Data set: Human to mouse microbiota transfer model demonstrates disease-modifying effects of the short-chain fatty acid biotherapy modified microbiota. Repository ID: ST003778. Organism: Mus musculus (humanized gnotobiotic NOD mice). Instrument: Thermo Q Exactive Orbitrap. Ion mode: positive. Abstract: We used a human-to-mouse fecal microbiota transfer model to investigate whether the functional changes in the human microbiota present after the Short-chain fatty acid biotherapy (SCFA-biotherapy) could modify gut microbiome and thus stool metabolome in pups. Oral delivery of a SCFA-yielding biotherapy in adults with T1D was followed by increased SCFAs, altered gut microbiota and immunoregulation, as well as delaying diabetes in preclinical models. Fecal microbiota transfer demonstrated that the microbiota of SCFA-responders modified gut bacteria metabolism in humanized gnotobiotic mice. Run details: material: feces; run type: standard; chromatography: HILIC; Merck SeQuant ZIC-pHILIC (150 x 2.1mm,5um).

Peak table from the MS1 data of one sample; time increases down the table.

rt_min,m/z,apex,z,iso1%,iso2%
28.75,126.1029,9.3e4,-,-,-
28.77,104.0577,1.7e5,-,-,-
28.77,144.0811,1.6e5,-,-,-
28.77,105.0995,1.3e5,-,-,-
28.77,246.1341,9.0e4,-,-,-
28.78,229.1999,9.8e4,-,-,-
28.82,124.0870,9.2e4,-,-,-
28.83,101.0711,1.8e5,-,-,-
28.83,360.2284,1.2e5,-,-,-
28.83,135.1019,9.5e4,-,-,-
28.85,105.0816,5.4e5,-,-,-
28.85,105.0566,4.0e5,-,-,-
28.85,125.0824,1.2e5,-,-,-
28.85,212.0569,1.1e5,-,-,-
28.85,268.8936,8.9e4,-,-,-
28.86,123.0937,3.2e5,-,-,-
28.86,160.0973,1.2e5,-,-,-
28.86,294.2069,1.2e5,-,-,-
28.90,232.9372,2.0e5,-,-,-
28.90,100.1122,1.4e5,-,-,-
28.90,404.0333,1.1e5,-,-,-
28.93,122.1148,4.5e5,-,-,-
28.94,122.0617,2.6e5,-,-,-
28.96,105.0628,3.0e5,-,-,-
28.98,122.0892,6.4e5,-,-,-
28.99,100.1123,1.4e5,-,-,-
29.01,105.0821,3.3e5,-,-,-
29.01,227.1992,1.2e5,-,-,-
29.02,122.0794,5.5e5,-,-,-
29.02,107.9669,5.3e5,-,-,-
29.02,192.9450,1.8e5,-,-,-
29.02,210.1493,1.0e5,-,-,-
29.07,123.0937,3.2e5,-,-,-
29.07,340.2267,1.1e5,-,-,-
29.07,240.1319,9.0e4,-,-,-
29.09,105.0586,3.1e5,-,-,-
29.09,123.9409,9.5e4,-,-,-
29.12,103.0868,7.2e5,-,-,-
29.12,128.0822,2.6e5,-,-,-
29.12,115.0868,1.2e5,-,-,-
29.12,126.1029,1.1e5,-,-,-
29.15,298.9091,1.5e5,-,-,-
29.19,119.0818,6.4e5,-,-,-
29.19,85.0762,4.1e5,-,-,-
29.19,110.0715,2.9e5,-,-,-
29.22,122.1142,4.4e5,-,-,-
29.22,105.0630,2.9e5,-,-,-
29.22,105.0839,2.5e5,-,-,-
29.23,122.0819,6.3e5,-,-,-
29.23,340.1912,1.1e5,-,-,-
29.27,103.0868,4.4e5,-,-,-
29.27,124.0870,1.2e5,-,-,-
29.30,85.0510,1.1e5,-,-,-
29.31,122.1130,5.0e5,1,11,-
29.31,105.0823,2.7e5,-,-,-
29.33,105.0781,2.2e5,-,-,-
29.38,198.1283,1.3e5,-,-,-
29.38,210.1494,9.5e4,-,-,-
29.40,122.1332,1.6e5,-,-,-
29.43,105.0778,1.7e5,-,-,-
29.43,100.1121,1.1e5,-,-,-
29.43,453.4101,1.1e5,-,-,-
29.44,161.0713,1.2e5,-,-,-
29.44,452.3568,9.2e4,-,-,-
29.46,85.0761,2.0e5,-,-,-
29.48,105.0628,2.1e5,-,-,-
29.53,103.0868,3.8e5,-,-,-
29.56,122.0846,2.3e5,-,-,-
29.56,100.1123,1.3e5,-,-,-
29.57,122.1123,3.7e5,-,-,-
29.57,105.0835,1.8e5,-,-,-
29.61,127.0729,9.2e4,-,-,-
29.65,88.0758,2.3e5,-,-,-
29.67,105.0829,1.9e5,-,-,-
29.74,103.0868,3.9e5,-,-,-
29.74,128.0821,3.0e5,-,-,-
29.74,85.0762,1.9e5,-,-,-
29.74,126.1028,1.0e5,-,-,-
29.75,105.0773,1.8e5,-,-,-
29.75,342.2651,1.0e5,-,-,-
29.78,122.1147,1.9e5,-,-,-
29.78,340.1903,1.3e5,-,-,-
29.78,105.0843,1.2e5,-,-,-
29.83,88.0757,1.8e5,-,-,-
29.85,100.1121,1.2e5,-,-,-
29.87,122.0780,1.4e5,-,-,-
29.88,122.0817,2.6e5,-,-,-
29.88,122.0623,1.1e5,-,-,-
29.91,105.0824,1.1e5,-,-,-
29.91,340.2042,9.2e4,-,-,-
30.04,105.0775,1.3e5,-,-,-
30.04,340.3281,9.7e4,-,-,-
30.08,122.0791,1.6e5,-,-,-
30.17,100.1123,1.2e5,-,-,-
30.22,102.0340,1.4e5,-,-,-
30.27,101.0711,1.8e5,-,-,-
30.29,85.0761,3.2e5,-,-,-
30.29,128.0821,2.2e5,-,-,-
30.29,98.0714,1.3e5,-,-,-
30.30,119.0818,7.3e5,-,-,-
30.30,110.0715,2.9e5,-,-,-
30.30,122.1121,2.1e5,-,-,-
30.30,97.0762,1.2e5,-,-,-
30.30,105.0823,1.2e5,-,-,-
30.30,144.0765,1.1e5,-,-,-
30.30,340.3386,1.1e5,-,-,-
30.30,101.0347,1.1e5,-,-,-
30.40,340.2039,9.5e4,-,-,-
30.47,340.3157,9.1e4,-,-,-
30.48,122.0804,1.8e5,-,-,-
30.50,122.1136,2.4e5,-,-,-
30.50,105.0836,1.3e5,-,-,-
30.52,103.0868,3.0e5,-,-,-
30.63,98.0714,2.2e5,-,-,-
30.70,103.0867,4.6e5,-,-,-
30.70,119.0818,3.2e5,-,-,-
30.70,122.0717,2.6e5,-,-,-
30.70,140.0822,2.5e5,-,-,-
30.70,85.0762,2.4e5,-,-,-
30.70,128.0821,2.1e5,-,-,-
30.70,110.0715,2.0e5,-,-,-
30.70,126.0664,1.0e5,-,-,-
30.70,123.0670,9.9e4,-,-,-
30.84,340.1918,1.1e5,-,-,-
30.97,89.0710,1.2e5,-,-,-
30.99,103.0867,4.5e5,-,-,-
30.99,119.0818,4.4e5,-,-,-
30.99,110.0714,1.9e5,-,-,-
31.00,103.0543,2.0e5,-,-,-
31.00,128.0821,2.0e5,-,-,-
31.00,85.0761,1.7e5,-,-,-
31.02,88.0758,2.3e5,-,-,-
31.13,122.1059,9.7e4,-,-,-
31.20,103.0868,3.1e5,-,-,-
31.20,85.0761,1.6e5,-,-,-
31.23,138.0666,1.3e5,-,-,-
31.23,137.0824,1.2e5,-,-,-
31.31,340.3280,1.1e5,-,-,-
31.35,340.1928,1.5e5,-,-,-
31.35,227.1395,9.7e4,-,-,-
31.35,122.0813,9.2e4,-,-,-
31.40,100.1123,1.3e5,-,-,-
31.40,122.1059,8.9e4,-,-,-
31.69,103.0867,2.2e5,-,-,-
31.70,340.2038,9.2e4,-,-,-
31.88,103.0867,2.2e5,-,-,-
31.88,119.0817,1.5e5,-,-,-
